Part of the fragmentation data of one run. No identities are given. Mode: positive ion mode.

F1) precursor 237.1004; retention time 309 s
mass  I(rel)
97.0296  33
98.9814  21
105.0311  32
109.0632  31
137.0226  24
141.0211  21
146.9987  30
164.0806  23
183.0702  91
201.0790  106
202.0770  23
219.0919  235
220.1159  25
221.0940  27
237.1005  1000

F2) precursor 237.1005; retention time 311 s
mass  I(rel)
105.0313  44
105.0688  45
130.9953  56
137.0136  51
148.0744  49
183.0645  92
185.0298  48
193.0728  38
201.0845  103
206.9820  54
209.0069  51
219.0887  362
221.1748  39
227.9687  42
237.0987  1000

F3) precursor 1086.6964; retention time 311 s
mass  I(rel)
183.1480  410
197.1284  171
211.1434  441
226.1182  1000
227.1189  142
268.1299  483
286.1388  461
323.1704  266
327.1628  166
339.1980  218
354.1787  189
356.1947  132
371.2273  177
381.2141  381
388.1615  182
399.2206  455
422.2371  138
426.2375  148
436.2531  398
437.2598  179
440.2541  188
448.2246  147
453.2442  231
470.2440  266
507.2237  139
511.2829  228
533.3076  162
552.3162  133
572.8282  131
598.2969  146
624.3718  281
625.3741  159
697.3663  143
862.4749  171
905.4845  150
1060.6201  208

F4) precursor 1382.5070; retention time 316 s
mass  I(rel)
169.0992  235
183.1479  299
211.1427  362
226.1180  438
268.1642  428
282.1789  262
318.1435  326
367.2337  630
410.2375  598
437.2120  207
453.2409  285
460.2163  253
465.2105  345
473.2352  302
566.3275  618
578.3016  423
579.2974  205
584.2955  279
636.3006  331
677.3953  229
679.4117  227
682.3798  214
682.8726  219
683.3720  215
736.3761  503
776.4544  332
960.0366  212
961.4863  270
1143.6135  210
1167.6147  362
1168.6130  253
1284.7012  466
1285.6836  258
1363.7220  1000
1364.7366  746
1365.7155  243

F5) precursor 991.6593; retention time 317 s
mass  I(rel)
115.0864  121
169.1349  140
183.1484  508
197.1319  187
198.1239  253
200.1417  206
211.1425  393
212.1408  130
215.1366  142
217.1307  133
226.1162  1000
227.1198  145
240.1349  131
257.1235  126
268.1636  128
280.1669  120
282.1794  237
309.1570  186
323.1719  153
327.1644  135
340.1661  144
354.1751  510
356.1941  113
381.2039  131
410.2339  147
422.2395  136
425.2475  116
436.2503  178
453.2403  124
473.2361  149
598.3047  144
599.2943  132
624.3714  182
640.3718  139
697.3755  263
873.5381  114

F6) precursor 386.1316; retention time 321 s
mass  I(rel)
87.9991  58
108.0426  46
147.0934  46
153.0189  50
156.0077  93
157.0607  54
175.0277  39
191.8946  44
202.0924  61
202.1116  49
212.9133  37
214.0875  60
215.0265  42
215.0915  76
216.1017  38
225.0796  38
228.9370  45
229.1074  1000
230.1138  183
231.1205  237
232.1238  115
238.8175  54
245.0997  56
254.9572  42
257.0665  76
275.1266  36
275.1521  43
279.8553  37
288.1584  41
307.1573  44
322.1801  43
329.9163  36
360.0494  46
360.2404  47
371.2025  49
386.1267  464

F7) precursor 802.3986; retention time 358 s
mass  I(rel)
97.0610  52
106.0663  49
122.0587  62
137.1344  53
140.0691  89
152.0689  291
170.0853  79
206.1054  92
216.0636  48
220.0355  194
222.0467  45
226.1581  48
227.1051  54
294.0755  84
306.2730  71
319.0639  58
337.2736  1000
337.3414  55
338.2791  148
339.2860  79
360.1289  45
412.9286  61
478.3064  65
479.3170  54
518.0251  60
538.2912  264
539.3027  54
556.3028  447
557.3122  203
558.8518  48
586.3049  173
605.3188  48
622.3303  71
640.3444  45
652.4137  46
767.3779  46

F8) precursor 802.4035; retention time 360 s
mass  I(rel)
121.1056  51
137.0935  44
140.0684  87
152.0705  101
152.1055  44
184.0753  87
206.1040  70
226.1174  50
227.1155  43
251.0553  43
263.0022  46
269.0348  46
276.0603  56
294.1197  45
319.2553  62
321.8846  64
323.2171  49
337.2706  1000
338.2776  173
339.2927  47
350.8779  46
377.9564  45
381.4070  50
506.9210  46
538.2922  157
539.2902  53
556.3031  626
557.3044  277
568.2994  63
586.2985  92
587.3193  151
604.3207  66
604.4980  46
640.3428  45
687.0319  53
741.0348  46

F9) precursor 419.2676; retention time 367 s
mass  I(rel)
211.0995  119
229.1108  150
247.1206  553
248.1276  49
265.1317  1000
266.1374  82
267.1351  21
283.1404  125
419.2705  31

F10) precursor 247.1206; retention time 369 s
mass  I(rel)
124.0956  91
138.0779  82
142.9952  74
146.0936  60
147.0124  76
161.0097  79
172.0811  68
185.0766  68
191.0564  69
192.9967  68
211.1041  93
212.1041  72
229.1129  280
230.1126  281
231.1340  68
247.1203  1000

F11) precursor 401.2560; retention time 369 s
mass  I(rel)
195.1221  24
203.0967  21
211.1009  180
212.1030  32
215.0891  25
229.1107  197
247.0831  35
247.1214  511
247.2175  26
248.1250  42
249.1487  87
250.1507  26
258.1390  21
265.1315  1000
266.1359  58
267.1334  30
283.1441  122
393.9753  21

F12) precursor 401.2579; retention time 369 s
mass  I(rel)
98.9838  31
112.9897  20
149.0298  23
151.9786  45
163.1442  20
190.0251  29
205.0072  28
207.0567  22
211.0992  81
212.1103  27
213.1436  30
229.0797  30
229.1152  62
237.0955  23
245.1063  22
247.0785  22
247.1206  353
248.1272  42
249.1533  80
257.0760  23
265.0937  24
265.1321  1000
266.1367  110
283.1434  71
288.1493  55
307.1287  20
327.0115  27
331.2122  21
333.9562  28
342.2289  26
349.2549  23
352.9453  21
356.2204  28
359.0650  21
359.2406  23
375.9820  20

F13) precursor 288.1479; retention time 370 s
mass  I(rel)
83.9777  44
116.9631  39
118.9111  41
127.0024  40
148.9659  46
149.1300  42
150.9525  37
151.0201  34
156.9779  36
164.0682  45
178.9750  75
179.0517  58
187.9783  37
203.9655  35
211.1002  169
213.1068  49
229.1084  192
247.1210  677
248.1268  94
259.7819  47
263.0893  33
265.1292  1000
266.1356  174
274.9954  34
283.1433  107

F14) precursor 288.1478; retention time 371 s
mass  I(rel)
84.9566  59
98.9746  64
115.0055  51
136.9326  48
142.1138  50
176.9115  53
179.0589  53
184.9529  47
211.1008  226
213.9751  54
215.0517  47
229.1098  113
233.0656  42
234.0782  57
247.1202  594
249.1258  166
260.2946  69
263.0786  60
265.1316  1000
266.1008  49
266.1345  127
283.1385  68
286.1352  43

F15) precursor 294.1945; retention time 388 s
mass  I(rel)
95.0816  67
98.9765  46
106.0798  23
109.1030  60
112.0283  25
112.9961  57
119.0030  64
123.1184  37
131.0015  284
132.0076  28
145.1105  25
148.0829  26
148.9520  38
149.0116  278
167.0229  282
172.9502  28
185.0362  45
214.1161  24
216.0954  28
221.1068  24
223.0475  171
224.0534  94
235.1092  21
239.1335  219
240.1350  22
250.1537  23
257.1445  252
257.2057  58
258.1409  25
258.2129  26
260.0446  22
265.0179  21
275.1524  1000
275.2032  27
276.1573  105
290.0372  21

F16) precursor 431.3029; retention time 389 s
mass  I(rel)
95.0827  117
110.1016  56
112.0271  287
119.1083  62
121.0355  51
131.0025  209
132.0099  80
149.0114  388
167.0233  693
183.1705  139
185.0291  109
192.9996  52
203.1129  274
212.1239  56
223.0490  1000
224.0533  50
239.1356  335
240.1348  74
257.1393  330
257.2110  188
258.2155  85
275.1511  975
276.1567  75
279.1396  67
293.1634  495
294.1954  398
294.3678  56
294.7001  225
295.1881  63
311.1726  83
313.1687  60
331.1802  611
338.2097  59
349.1912  606
367.1973  65
372.1951  55

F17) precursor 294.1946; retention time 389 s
mass  I(rel)
82.9793  76
95.0608  64
98.9814  83
112.0294  82
112.9894  87
117.0588  56
118.9987  59
123.1157  62
126.0804  56
131.0005  416
147.0956  68
149.0114  141
167.0238  278
168.0237  96
202.1086  54
203.0625  44
203.1380  51
209.8991  52
223.0467  251
227.0683  45
230.9872  70
237.1082  65
237.9357  55
239.1333  262
242.9110  59
255.1281  63
257.1431  344
258.1418  106
258.2181  58
260.1313  45
264.9948  56
273.1361  116
275.1525  1000
276.1582  197
277.0873  47
277.1567  78

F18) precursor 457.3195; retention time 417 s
mass  I(rel)
239.1315  128
257.1424  196
275.1529  1000
276.1563  147
277.1861  48
293.1632  412
294.1657  46
311.1721  53

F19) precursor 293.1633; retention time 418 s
mass  I(rel)
239.1295  189
240.1330  43
257.1418  236
275.1515  1000
276.1569  148
277.1544  29
293.1635  476

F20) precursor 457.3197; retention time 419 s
mass  I(rel)
239.1326  117
257.1409  151
275.1520  1000
276.1559  99
277.1824  45
293.1628  471
294.1668  55
311.1723  62

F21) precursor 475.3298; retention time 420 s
mass  I(rel)
239.1297  140
257.1425  180
275.1520  1000
276.1564  101
277.1548  21
293.1631  437
294.1635  84
298.1693  21
311.1715  50

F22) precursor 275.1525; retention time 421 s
mass  I(rel)
86.9736  12
101.0084  10
110.9734  11
111.0200  13
115.0059  11
119.0089  12
141.0240  20
146.9928  10
148.9750  11
149.0917  10
151.0326  17
159.0315  14
167.0213  10
169.0584  11
175.0300  13
195.0548  10
197.0862  19
207.0928  13
215.0895  16
223.1557  17
231.0861  12
238.0811  12
239.1320  107
239.1702  14
240.1320  29
241.1352  12
241.1628  17
256.1378  12
256.2621  14
257.1407  218
258.1498  48
259.1835  13
261.1455  14
275.1516  1000

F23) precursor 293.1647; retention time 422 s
mass  I(rel)
110.0932  23
120.9826  31
173.1176  20
175.0641  20
188.9592  21
204.8110  21
222.0631  22
239.1335  262
257.1423  227
258.1455  72
275.1518  1000
276.1536  91
277.1825  29
293.1635  475

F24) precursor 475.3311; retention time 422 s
mass  I(rel)
239.1310  136
240.1388  27
257.1404  185
258.1410  21
275.1523  1000
276.1543  105
293.1628  440
294.1696  57
298.1677  26
311.1703  80

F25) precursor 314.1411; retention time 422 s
mass  I(rel)
105.0202  32
105.0361  89
110.9507  36
115.0684  32
116.9747  37
140.9997  36
149.0014  42
149.0226  38
149.0592  304
156.9840  33
158.9719  40
159.0054  34
164.9853  74
212.1446  36
219.0263  45
235.1054  33
239.1310  58
249.0585  51
251.0726  55
253.1061  34
254.0863  53
257.1440  240
269.0801  102
269.1689  34
270.9744  35
273.1181  52
275.1544  1000
276.1547  64
277.1595  40
291.1187  45
292.1333  43
293.1609  502
294.1742  57
295.1653  38
311.1786  82
312.1468  41

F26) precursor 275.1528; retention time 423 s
mass  I(rel)
102.9712  19
109.0984  13
121.0253  17
131.0236  13
133.0673  18
133.9904  14
142.0198  15
146.9943  11
147.0464  14
165.0042  32
165.0407  16
166.0812  13
167.0204  12
171.0288  12
173.0603  18
179.0601  15
181.0706  14
182.0179  14
191.9796  16
195.0717  13
203.0558  12
209.0695  11
215.1037  13
223.1653  16
230.1245  12
234.1154  12
239.1300  132
240.1329  44
241.0767  13
241.1613  21
257.1426  348
258.1490  22
275.1510  1000

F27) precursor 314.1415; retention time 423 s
mass  I(rel)
79.0537  42
95.0876  38
105.0334  140
106.9829  47
108.9165  41
113.9862  32
128.9963  33
130.9998  69
133.1008  35
144.9814  37
146.9711  39
149.0592  164
163.0103  39
169.9815  35
178.9769  34
191.0971  37
239.0592  45
239.1302  172
240.1316  43
249.0566  37
257.1432  149
258.0797  34
258.1489  44
271.1031  80
271.2177  36
272.1074  36
275.1521  1000
276.1558  125
279.1431  43
284.9419  35
291.1219  60
293.1148  36
293.1620  339
294.1716  61
309.1353  33
311.1725  127

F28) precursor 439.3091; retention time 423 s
mass  I(rel)
109.1012  88
132.9763  43
137.9722  34
140.0637  88
163.0951  37
199.0023  39
205.0233  34
208.0201  33
212.9338  38
239.1367  119
241.1322  33
255.1620  34
257.1427  271
258.1483  45
267.2870  53
269.1005  33
271.0906  39
275.1533  1000
275.1956  32
276.0121  40
276.1536  147
278.1821  36
285.2911  35
293.1242  48
293.1637  449
293.2137  44
294.1633  87
295.1703  42
309.1570  42
311.1739  97
316.8135  40
340.2136  33
366.1404  32
371.2379  54
419.0457  38
423.2005  33

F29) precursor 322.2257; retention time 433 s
mass  I(rel)
82.9764  35
95.0890  63
109.0967  40
116.0698  42
118.0820  38
119.0017  100
131.0007  292
137.0089  36
149.0110  427
150.0109  48
151.0198  51
167.0230  663
177.9961  39
185.0442  39
187.1102  36
191.0230  60
191.2439  35
203.0195  36
211.2081  86
212.2032  38
223.0487  505
230.0999  42
233.1407  36
253.1385  39
267.1631  256
267.2492  35
285.1746  504
285.2400  77
286.1728  129
287.1772  56
301.1862  38
303.1849  1000
304.1902  182
305.1764  43
305.1954  83
308.1828  41

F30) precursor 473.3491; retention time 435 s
mass  I(rel)
95.0854  37
109.1015  38
111.1198  35
112.0279  232
121.0306  39
131.0007  151
149.0108  316
167.0230  411
180.1134  38
185.0361  122
208.1182  52
211.2030  35
217.1270  427
223.0485  738
224.0518  37
226.1315  141
267.1649  250
285.1732  279
285.2421  175
286.2512  47
303.1836  1000
304.1878  212
321.1907  247
322.2235  533
322.7265  190
323.2353  62
324.2350  39
331.2297  40
341.1994  61
342.1976  50
359.2080  539
359.3801  52
360.2108  167
377.2186  413
378.2259  98
473.3465  80

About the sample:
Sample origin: Homo sapiens
MS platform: maXis
Clinical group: healthy
Method: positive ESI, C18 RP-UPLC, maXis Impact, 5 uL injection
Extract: methanol-water (4:1)
Material: breast milk
Accession: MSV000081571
